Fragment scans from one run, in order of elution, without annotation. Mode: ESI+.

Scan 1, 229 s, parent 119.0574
strong (>30%): 65.9523 92.0496 93.0610 102.0345
medium (5-30%): 51.9089

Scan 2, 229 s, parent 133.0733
strong (>30%): 133.0770
medium (5-30%): 92.0490 118.0525 131.0606
weak (<5%): 64.0602 91.0423 92.0260 93.0744 94.0554 97.9364 104.0467 106.0680 111.9273 116.0516 130.0567 130.8676 131.0797

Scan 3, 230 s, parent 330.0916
strong (>30%): 129.0446 257.0851 259.0976 284.0941 285.0801 301.0966 313.0757
medium (5-30%): 130.0457 133.0780 145.0796 147.0572 149.0619 211.1015 247.0965 258.0873 260.0986 261.1056 269.0828 270.0902 273.1021 275.0994 286.0807 287.0943 288.1031 300.0894 302.1013 312.0878 314.0789

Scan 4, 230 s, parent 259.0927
strong (>30%): 98.9745 104.0503 131.0599 132.0684 133.0792 133.9599 145.0770 156.0548 158.0113 159.0008 161.1333 167.1096 171.0904 172.1071 175.0893 183.0967 197.1062 197.1256 243.1914
medium (5-30%): 72.0582 99.0812 117.0720 127.1140 164.0467 184.0970 190.0138 213.1449 225.1191

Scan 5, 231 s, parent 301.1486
strong (>30%): 123.0809 137.0594 146.0856 175.0881 203.0834 259.1023
medium (5-30%): 111.0518 131.0599 133.0743 137.0935 145.0797 157.0252 157.0740 159.0943 171.0901 173.0735 176.0971 185.0775 185.1074 211.0879 223.1247 241.1401 255.1481 259.1525 283.1503 284.1812 287.1036 299.1801

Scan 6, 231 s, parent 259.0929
strong (>30%): 98.9759 133.0749 185.1037 197.1116 213.1377
medium (5-30%): 131.0582 145.0758 146.0853 147.0910 157.0748 158.0842 158.9985 159.0930 171.0865 172.1067 183.0957 184.0961 189.1275 193.0687 195.0846 196.0974 208.1025 210.1180 211.1204 214.1415 241.1368 243.1876 257.0941

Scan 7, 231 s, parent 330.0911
strong (>30%): 129.0473 229.1721 257.0814 259.0959 285.0798 313.0748
medium (5-30%): 119.0819 121.0746 132.0708 133.0766 145.0750 149.0213 164.1283 203.1240 227.1234 229.0446 230.1763 249.1182 258.0949 261.1006 269.1679 284.0948 286.0819 288.1128 289.1051 303.1082 305.1175 312.0996

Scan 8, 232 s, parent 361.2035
strong (>30%): 173.1097 201.1029 343.2030
medium (5-30%): 132.0682 169.0816 171.0935 174.1038 177.1267 195.0911 202.1109 203.1232 219.1163 220.1132 225.0963 301.0880 315.2093 316.2109 320.1295 325.1222 325.1959 326.1995 341.1965 341.2216 343.1622 344.2024 345.1967 359.1472 359.1875

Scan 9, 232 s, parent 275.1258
strong (>30%): 157.0766
medium (5-30%): 119.0601 131.0584 132.9586 133.0726 143.0603 145.0755 156.0734 158.0817 159.0903 172.1036 173.1099 173.9615 183.0927 191.9655 199.0894 199.1223 211.1261 213.0821 213.1394 215.0880 217.0983 239.1194 255.1260 257.1658 259.0995 273.1251 273.1611

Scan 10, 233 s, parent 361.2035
strong (>30%): 132.0683 173.0721 173.1097 201.1031 343.2025 359.1414
medium (5-30%): 131.0610 145.0791 157.0752 158.0813 171.0982 185.1086 187.1232 219.1079 223.1263 227.0796 229.1337 241.1324 251.1127 255.0756 257.1714 285.1617 287.1044 290.1465 297.1113 315.2093 344.2053 359.2019

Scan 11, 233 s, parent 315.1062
strong (>30%): 297.1015
medium (5-30%): 92.0699 132.0830 144.1032 145.0748 146.0818 147.0970 151.9952 156.0748 166.1189 171.0966 175.1322 183.0953 198.0727 199.1174 201.1112 214.1033 235.0683 239.0484 254.9062 262.0642 269.0836 269.1728 270.0169 270.0809 298.1014 303.0613 313.1591

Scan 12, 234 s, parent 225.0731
strong (>30%): 153.0462 180.0567 198.0675
medium (5-30%): 154.0501 181.0606 199.0709 208.0512
weak (<5%): 130.0403 132.0655 155.0588

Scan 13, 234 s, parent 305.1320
strong (>30%): 119.0611 157.0769 161.0708 169.0775 197.0728 259.0966 263.0912 275.1311
medium (5-30%): 131.0596 132.0666 145.0732 146.0860 147.0952 158.0829 159.0901 162.0719 171.0528 173.1055 175.1214 187.0891 198.0726 243.1855 260.1004 271.1042 285.1148 286.1122 287.1335 289.0612

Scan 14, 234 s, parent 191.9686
strong (>30%): 132.9569 141.0195 153.0466 159.0312 168.0378
medium (5-30%): 86.0927 90.9456 108.0773 119.0493 123.1193 130.0409 130.0613 130.9723 131.0616 132.0144 132.0441 133.0652 140.0641 142.9578 155.0776 156.0648 157.0725 159.0906 161.0778 175.1999 177.0048 177.0525 181.0538

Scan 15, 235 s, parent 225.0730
strong (>30%): 153.0452 180.0575 198.0675
medium (5-30%): 130.0420 145.0791 154.0478 155.0572 181.0609 199.0708
weak (<5%): 91.0784 105.9625 129.0421 129.9297 131.0598 132.0700 142.0811 144.0577 149.0382 152.0883 153.1077 160.0494 161.0374 163.1241 174.8999 186.0518 197.0735 200.0760 208.0541

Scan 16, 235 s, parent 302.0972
strong (>30%): 165.0922 225.1030 259.1023 283.1449
medium (5-30%): 119.0595 123.0810 131.0627 133.0777 159.0943 166.0951 169.0790 171.0962 175.1262 183.0972 184.0994 187.1221 197.1083 199.1242 200.1281 226.1097 229.1321 233.0917 241.1329 257.0836 265.1346 275.1256 284.1497 285.1510

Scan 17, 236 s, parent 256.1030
strong (>30%): 169.0766 238.0997 241.0857
medium (5-30%): 131.9509 132.9591 146.0831 157.0774 159.0904 168.0690 173.9616 183.0542 183.0932 184.0885 185.0716 196.0884 210.1037 211.0913 212.0267 212.0802 213.0915 213.1467 214.0938 239.1062 242.0903
weak (<5%): 132.0692 176.0009 184.0500 223.0685

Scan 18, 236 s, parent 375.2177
strong (>30%): 119.0604 211.1253 239.1188 257.1306
medium (5-30%): 120.0637 131.0632 133.0759 144.0671 145.0743 169.0742 170.0809 175.1156 182.0854 183.0926 184.1035 196.1007 197.1028 201.1352 209.1132 212.1303 221.1083 240.1229 243.1134 243.1483 247.1430 249.1181 339.2070 357.2193

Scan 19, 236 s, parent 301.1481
strong (>30%): 165.0922 225.1044 283.1451
medium (5-30%): 119.0597 123.0816 131.0621 132.0715 133.0782 145.0749 166.0958 183.0923 184.0971 197.1062 199.1235 223.1225 226.1095 241.1348 259.0988 284.1477 301.1522
weak (<5%): 124.0802 168.0784 187.1268 198.0748 210.0765 211.0836 242.1378 285.1496

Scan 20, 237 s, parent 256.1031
strong (>30%): 169.0781 238.1004
medium (5-30%): 132.9586 138.0563 142.9512 150.9659 157.0764 158.9382 168.0729 181.0798 183.0557 183.0906 184.0912 196.0873 197.0710 210.1040 213.0903 239.1015 241.0843
weak (<5%): 117.0689 130.1294 145.0753 170.0827 173.9617 185.0739 191.9695 197.1138 198.0816

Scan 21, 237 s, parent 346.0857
strong (>30%): 259.0995
medium (5-30%): 129.0448 131.0608 132.0661 157.0766 175.1228 232.0922 247.0968 257.0834 258.0898 260.1007 275.0957 285.0794 302.1035 303.1056
weak (<5%): 104.0482 111.0413 119.0579 127.0532 133.0787 146.0745 147.0565 156.0544 174.1108 245.1672 259.0469 304.0952 330.1366

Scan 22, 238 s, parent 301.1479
strong (>30%): 133.0761 165.0921 173.0726 183.0937 184.0996 197.1153 225.1051 226.1079 241.1371 259.1048 283.1470
medium (5-30%): 97.0588 109.0632 145.0453 145.0795 146.0873 147.0942 149.0249 159.0552 185.1074 186.9482 189.1023 212.1289 229.1397 260.0966 265.1370 283.0514 286.0805

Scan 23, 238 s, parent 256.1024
strong (>30%): 132.9593 169.0791 173.9641 210.1037 238.0976
medium (5-30%): 108.0666 109.0734 131.0630 133.0759 140.9578 142.9524 149.0241 150.0793 150.9726 151.0944 159.1129 161.1335 170.0825 171.0870 183.0550 184.1013 191.9699 196.0876 197.0757 199.0860 199.1243 209.9830 249.0917

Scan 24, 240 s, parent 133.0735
strong (>30%): 133.0766
medium (5-30%): 92.0483 118.0518 131.0624
weak (<5%): 59.9685 74.9687 76.9445 77.8911 93.9339 94.0650 103.9091 104.0539 106.0662 119.0571 130.8994

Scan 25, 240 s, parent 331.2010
strong (>30%): 74.0622 97.9915 103.0070 133.0753 134.0764 143.1088 145.0760 147.0908 149.0902 159.0540 159.0899 172.1024 173.0010 197.0773 203.0672 215.1173 239.1250 248.1068 266.0027 269.2036 286.1124 287.0942 289.1151 296.1359 311.1309 315.2021 316.1262 329.1794

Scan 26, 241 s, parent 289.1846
strong (>30%): 247.0990
medium (5-30%): 132.0675 146.0833 243.1896 248.1031 271.1830 287.2126
weak (<5%): 119.0610 129.0449 143.0630 145.0770 147.0928 159.0917 160.0971 172.0965 184.1750 185.1100 197.1076 198.1105 199.1222 220.0894 245.0867 246.0946 255.1440 262.1177 272.1923 273.0763 275.1303

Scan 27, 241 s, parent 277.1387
strong (>30%): 235.0993
medium (5-30%): 132.0657 133.0743 137.0259 142.0929 142.9517 143.0617 143.0868 147.1000 156.0696 172.0991 183.0896 189.0843 189.1057 191.9711 192.0639 197.1222 199.1278 207.0801 211.0914 218.0749 228.0660 233.1117 236.1008 247.0948 248.1016 275.0934 275.2115

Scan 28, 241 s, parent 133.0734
strong (>30%): 133.0768
medium (5-30%): 92.0486 131.0593
weak (<5%): 45.0249 49.0352 89.9357 91.0395 91.9573 92.9957 93.0539 93.0724 104.0520 105.0535 107.8458 112.1420 117.0421 118.0533

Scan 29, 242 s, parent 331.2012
strong (>30%): 98.9822 111.0894 133.0772 135.0820 147.0927 159.0915 159.1252 160.1040 163.0066 171.0995 172.1003 187.0857 187.1258 192.0834 200.1280 202.1218 215.0837 223.9971 229.9166 268.1052 273.1560 283.1380 297.1985 301.1772 303.1648 313.1585 315.1704 329.1794

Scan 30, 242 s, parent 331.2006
strong (>30%): 109.1031 119.0600 123.1215 129.0458 133.0749 144.0316 145.0796 151.0772 159.0914 169.0761 173.1097 173.1372 175.0826 177.1002 182.0862 183.0895 185.0731 187.0542 187.1086 197.1063 205.0985 215.1172 247.1121 274.1069 297.1982 303.0839 315.2249 329.1661

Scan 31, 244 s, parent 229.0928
strong (>30%): 168.0687 169.0757 183.0918 184.1018
medium (5-30%): 62.9998 76.0557 95.0843 98.9803 101.0206 102.1290 115.0552 142.0512 143.0667 149.0991 157.1125 161.0375 170.0556 170.0829 171.0269 172.1052 180.0706 181.0625 185.1039 191.0543 197.0748 208.1370 211.0909 219.1019

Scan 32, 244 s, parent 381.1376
strong (>30%): 224.1135 259.0085 271.1585 278.1316 298.1171 366.1257 367.1389
medium (5-30%): 131.0625 132.0624 133.0768 155.9903 161.0728 165.1285 169.1105 181.9976 189.1022 191.1147 211.0898 259.1718 263.1792 270.9980 278.9214 287.1341 299.1148 301.2328 308.1784 347.1476 360.1191

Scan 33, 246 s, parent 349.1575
strong (>30%): 259.1004
medium (5-30%): 119.0639 121.0737 131.0594 132.0675 133.0773 134.0764 144.0788 145.0762 161.0674 171.0928 172.0972 177.1054 181.0678 185.1173 189.1022 201.1098 203.1186 203.1552 242.7736 258.0966 260.1046 271.1027 293.1302 312.2094 329.2274 347.1733 349.1608

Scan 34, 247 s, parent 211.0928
strong (>30%): 118.0663 130.9665 131.0565 131.0910 132.9613 140.9717 145.0620 145.0846 153.0408 153.0660 153.0906 156.0654 156.9953 158.0877 160.0800 166.9734 167.0605 176.0432 181.0803 182.0646 184.0905 185.0969 187.1058 193.1240 194.0727 195.0823 197.0513 197.0996

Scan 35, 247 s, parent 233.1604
strong (>30%): 131.0611 132.0688 145.0758 215.1569
medium (5-30%): 92.0432 105.0476 119.0625 133.0742 143.0597 146.0839 148.9361 158.0810 159.0901 161.0753 171.0918 172.0953 184.0879 185.0036 196.0949 199.0374 216.1605
weak (<5%): 74.9859 85.8843 120.0695 145.0380 150.9794 173.1107 224.1104

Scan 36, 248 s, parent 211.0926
strong (>30%): 84.9414 114.9475 129.9592 131.0656 132.9604 132.9803 134.9713 142.0717 145.0428 147.0566 148.0543 149.9598 150.9651 167.0586 171.0762 171.0970 173.1107 181.0568 181.0661 181.0717 183.0722 184.0850 194.0639 194.0801 195.0809 197.0038 197.1126 208.0795

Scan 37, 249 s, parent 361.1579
strong (>30%): 210.0905 211.0986 212.1031 248.1071
medium (5-30%): 133.0736 134.0764 143.0547 155.1098 161.0727 167.0657 175.1192 183.0802 213.1071 224.1134 235.1047 247.0936 249.1113 256.2285 261.1180 263.9118 271.1419 302.1479 309.2369 317.1434 318.1467 318.1704 325.0994 359.2308

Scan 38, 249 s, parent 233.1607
strong (>30%): 119.0581 131.0612 132.0682 159.0929 160.0948 171.0885 185.1102 215.1565
medium (5-30%): 72.9982 111.0518 115.9668 129.0382 131.9727 135.1516 145.0768 157.0762 158.0840 163.0498 168.8441 170.0829 171.9512 173.0952 173.1476 186.1055 189.0847 207.0338 209.0867 225.0730

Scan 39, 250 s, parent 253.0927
strong (>30%): 220.0655 235.0889
medium (5-30%): 206.0848 207.0949 236.0912 237.1050
weak (<5%): 114.9472 129.0497 132.9590 158.9459 166.0648 167.0723 179.0694 185.9346 192.0692 193.0730 197.0717 209.1040 210.1070 211.0976 219.0714 221.0704 234.0793 237.1324 238.1047

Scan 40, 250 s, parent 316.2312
strong (>30%): 299.2141
medium (5-30%): 132.0688 133.0809 137.0611 145.0771 146.0822 148.9431 158.0862 159.0927 166.9472 170.0817 171.0918 185.1067 187.0975 196.1231 208.9600 234.1182 239.1179 245.0927 247.0975 271.2249 272.2159 273.1064 274.1084 275.1138 281.1590 300.2160 301.2124

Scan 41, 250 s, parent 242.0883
strong (>30%): 98.9762 145.0793 169.0738 170.0818 184.0888 197.0718 225.0673 240.0779
medium (5-30%): 116.9874 119.0584 128.0504 133.0751 142.0640 144.0712 167.0588 171.0596 173.0738 174.0685 181.0766 183.0928 185.0776 185.0965 200.0819 210.0656 212.0817 214.0979 222.1028 224.0846

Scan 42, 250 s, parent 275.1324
strong (>30%): 213.1398 229.1362
medium (5-30%): 119.0576 131.0616 132.0711 133.0775 142.9539 143.0640 145.0768 146.0836 150.9723 159.0886 170.0852 171.0950 172.0999 173.0996 183.0961 184.0962 185.1055 186.1144 197.1146 211.1248 230.1369 235.0765 235.0979 239.1178 273.1600 273.1850

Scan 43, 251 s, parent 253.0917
strong (>30%): 220.0666 235.0897
medium (5-30%): 114.9435 118.0730 129.0430 132.9604 142.9550 146.0002 147.1221 163.0172 169.9159 185.0716 191.9698 192.0732 197.0769 206.0832 207.0739 207.0975 207.1487 211.0851 215.1553 221.0681 222.1030 233.0910 234.0808 236.0937 237.1060 238.1021

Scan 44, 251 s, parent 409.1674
strong (>30%): 133.0770 277.1113
medium (5-30%): 61.9906 119.0886 125.0622 132.0695 134.0951 185.0338 187.0055 200.1218 205.0476 207.0779 222.0615 229.0466 249.1132 259.0953 262.0936 271.7420 278.1123 285.0861 311.0059 315.0907 351.1237 352.1434 362.0089 363.1396 364.1950 407.2376

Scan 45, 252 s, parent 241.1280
strong (>30%): 93.0572 98.9769 131.0628 197.0779 197.1152 208.1002 209.1094 210.1126 223.1262 238.0587 239.1230
medium (5-30%): 95.0940 132.0350 132.0809 133.0901 158.9917 168.0570 170.1049 177.0874 179.0353 191.0488 202.0938 203.0901 206.0896 213.1616 218.9797 224.1346 225.1367

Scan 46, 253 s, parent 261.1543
strong (>30%): 98.9733 131.0614 132.0673 133.0769 145.0766 147.0923 173.1065 184.0997 187.1261 197.1074 215.1555 243.1498
medium (5-30%): 123.0786 148.0936 158.0850 158.9934 159.0916 160.1001 173.0141 181.0928 182.0863 183.0945 189.0943 201.1380 210.0749 241.1725 248.1054 259.0964

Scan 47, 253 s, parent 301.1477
strong (>30%): 109.0631 111.0452 123.0809 133.0768 169.0862 197.1074 241.1355 283.1446
medium (5-30%): 110.0667 124.0814 127.0710 129.0427 131.0607 134.0828 146.0840 151.0746 185.1116 201.0988 203.0807 213.1386 222.1240 223.1251 226.1105 259.0980 265.1360 284.1441 285.1150 301.1515

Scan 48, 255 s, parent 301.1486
strong (>30%): 109.0649 111.0432 123.0827 133.0773 169.0851 197.1086 203.1190 283.1452
medium (5-30%): 110.0668 127.0732 132.0688 134.0802 145.0760 151.0756 158.0877 173.1057 183.0921 185.1093 198.1148 223.1295 225.1044 226.1128 240.1265 241.1723 268.1202 283.1800 284.1549 286.1265

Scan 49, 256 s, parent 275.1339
strong (>30%): 186.1167 229.1361
medium (5-30%): 171.0928 172.1011 183.0935 187.1208 196.1017 211.1247 213.1403 230.1383
weak (<5%): 145.0753 159.0924 173.1051 187.0906 197.1079 212.1261 214.1460

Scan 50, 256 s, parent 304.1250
strong (>30%): 131.0617 132.0673 144.0691 145.0774 273.1140 275.1307 285.1157 286.1211 287.1315
medium (5-30%): 119.0625 133.0751 146.0856 157.0787 161.0722 169.0766 171.0929 173.0727 174.0799 185.0708 185.1119 197.0728 259.1001 271.1016 272.1119 274.1290 276.1350 288.1341 302.1987

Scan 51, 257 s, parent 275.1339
strong (>30%): 186.1169 229.1360
medium (5-30%): 171.0927 172.1006 183.0917 187.1198 196.1002 197.1062 211.1247 213.1409 230.1384
weak (<5%): 132.0665 133.0770 145.0752 146.0846 158.0865 159.0916 169.0779 173.1052 198.1144 212.1276 214.1155 214.1441 239.1182

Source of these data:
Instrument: impact
Material: sea spray aerosol
Extract: aerosol headspace collection
Method: injection 5 uL
Title: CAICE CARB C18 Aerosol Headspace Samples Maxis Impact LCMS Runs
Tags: CAICE
Repository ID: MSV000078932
